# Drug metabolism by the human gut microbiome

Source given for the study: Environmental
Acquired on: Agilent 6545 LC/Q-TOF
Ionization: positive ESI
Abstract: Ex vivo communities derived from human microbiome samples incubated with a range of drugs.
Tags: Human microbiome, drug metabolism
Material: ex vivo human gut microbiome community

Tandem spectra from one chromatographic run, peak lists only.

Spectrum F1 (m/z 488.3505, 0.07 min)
107.1231:61;240.2590:40;253.2073:382;253.2203:89;335.8786:69;361.8635:167;365.3883:61;471.2897:334;471.3076:689;471.3320:392;471.3787:54;472.3199:1000;472.3450:330;472.3604:94;472.3796:61;472.3947:55

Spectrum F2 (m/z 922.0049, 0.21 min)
236.9572:6;238.9480:28;453.8847:6;565.9750:8;789.9827:12;888.6135:9;922.0054:1000

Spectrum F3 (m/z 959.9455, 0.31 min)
310.1537:819;330.3815:365;332.8332:367;343.6736:353;381.3178:411;708.2780:1000;888.0986:193

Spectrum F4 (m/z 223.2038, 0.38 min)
105.3630:257;119.9505:75;121.3221:151;125.0967:1000;136.5917:97;157.6892:64;187.8120:153;189.3771:76

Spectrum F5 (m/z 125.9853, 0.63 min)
100.9577:715;110.9581:1000;115.9206:100;121.1626:170;122.9746:115

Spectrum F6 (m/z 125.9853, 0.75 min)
100.9469:643;100.9550:1000

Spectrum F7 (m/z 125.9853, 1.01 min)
100.9604:183;109.9584:1000;109.9705:214

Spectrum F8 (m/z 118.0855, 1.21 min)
100.1157:114;101.1177:26;102.0935:63;102.9253:24;104.0103:20;104.0241:61;104.0367:13;118.0852:1000

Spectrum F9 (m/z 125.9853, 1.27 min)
100.9297:404;100.9368:138;100.9611:599;122.9647:1000;122.9753:188

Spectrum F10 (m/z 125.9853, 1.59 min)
100.9354:422;108.8537:213;110.9948:1000;111.0152:245;111.0290:82

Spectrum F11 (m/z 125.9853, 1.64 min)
106.8524:1000

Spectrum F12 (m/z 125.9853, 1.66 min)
100.0734:422;100.9578:1000;112.9437:719;118.9520:105

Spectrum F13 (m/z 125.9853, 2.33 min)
101.9642:1000

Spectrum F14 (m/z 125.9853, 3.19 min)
101.4135:1000

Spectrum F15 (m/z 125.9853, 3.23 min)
125.9616:1000;125.9760:188;125.9846:70;126.0099:32

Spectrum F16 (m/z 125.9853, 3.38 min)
102.4553:294;106.5202:1000;118.4542:680

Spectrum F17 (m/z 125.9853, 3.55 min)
102.6856:1000;118.5262:870

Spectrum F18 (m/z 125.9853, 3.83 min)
102.4079:224;109.1038:1000;112.9270:143

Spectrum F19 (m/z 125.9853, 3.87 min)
100.9577:1000;103.8431:116;112.0683:691

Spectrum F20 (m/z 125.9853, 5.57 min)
100.9568:1000;100.9643:328;100.9768:91;100.9870:58;108.0344:77;118.9219:890

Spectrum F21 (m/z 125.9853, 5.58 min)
105.0716:435;105.0785:246;110.9922:1000

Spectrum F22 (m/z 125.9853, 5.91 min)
101.3525:184;104.6134:176;111.6940:141;122.4968:1000

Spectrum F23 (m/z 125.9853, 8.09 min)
109.0582:1000;125.9823:59

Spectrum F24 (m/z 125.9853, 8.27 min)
100.9565:1000;104.4892:43;108.7787:76
